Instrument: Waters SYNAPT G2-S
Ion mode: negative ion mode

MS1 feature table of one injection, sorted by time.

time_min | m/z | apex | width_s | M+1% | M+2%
8.37 | 503.295 | 2.3e2 | 221 | - | -
8.37 | 262.075 | 2.2e2 | 24 | - | -
8.37 | 215.170 | 2.0e2 | 32 | - | -
8.37 | 533.355 | 1.9e2 | 61 | - | -
8.37 | 295.185 | 1.7e2 | 43 | - | -
8.42 | 1176.670 | 3.5e2 | 64 | - | -
8.42 | 381.179 | 3.4e2 | 35 | - | -
8.42 | 367.205 | 2.4e2 | 142 | - | -
8.42 | 102.969 | 2.4e2 | 50 | - | -
8.47 | 367.348 | 3.1e2 | 122 | - | -
8.47 | 196.993 | 2.7e2 | 64 | - | -
8.47 | 411.227 | 2.4e2 | 21 | - | -
8.47 | 260.110 | 2.3e2 | 110 | - | -
8.47 | 249.116 | 2.2e2 | 35 | - | -
8.47 | 255.200 | 2.1e2 | 26 | - | -
8.47 | 240.030 | 1.9e2 | 61 | - | -
8.47 | 170.953 | 1.9e2 | 32 | - | -
8.47 | 197.032 | 1.5e2 | 29 | - | -
8.52 | 792.439 | 2.5e2 | 40 | - | -
8.52 | 738.426 | 2.4e2 | 154 | - | -
8.52 | 323.153 | 2.2e2 | 40 | - | -
8.52 | 263.167 | 2.0e2 | 32 | - | -
8.52 | 220.152 | 2.0e2 | 61 | - | -
8.52 | 176.966 | 1.9e2 | 44 | - | -
8.52 | 257.178 | 1.8e2 | 26 | - | -
8.57 | 839.410 | 3.8e2 | 38 | - | -
8.57 | 369.164 | 2.9e2 | 261 | - | -
8.57 | 725.454 | 2.3e2 | 44 | - | -
8.57 | 342.197 | 2.1e2 | 35 | - | -
8.57 | 251.167 | 2.0e2 | 101 | - | -
8.57 | 213.118 | 1.9e2 | 67 | - | -
8.57 | 160.901 | 1.8e2 | 61 | - | -
8.57 | 380.152 | 1.8e2 | 32 | - | -
8.57 | 255.162 | 1.8e2 | 41 | - | -
8.63 | 627.092 | 2.5e2 | 93 | - | -
8.63 | 569.302 | 2.0e2 | 58 | - | -
8.63 | 187.141 | 2.0e2 | 29 | - | -
8.63 | 200.969 | 2.0e2 | 96 | - | -
8.63 | 287.147 | 1.9e2 | 20 | - | -
8.63 | 1173.654 | 1.9e2 | 49 | - | -
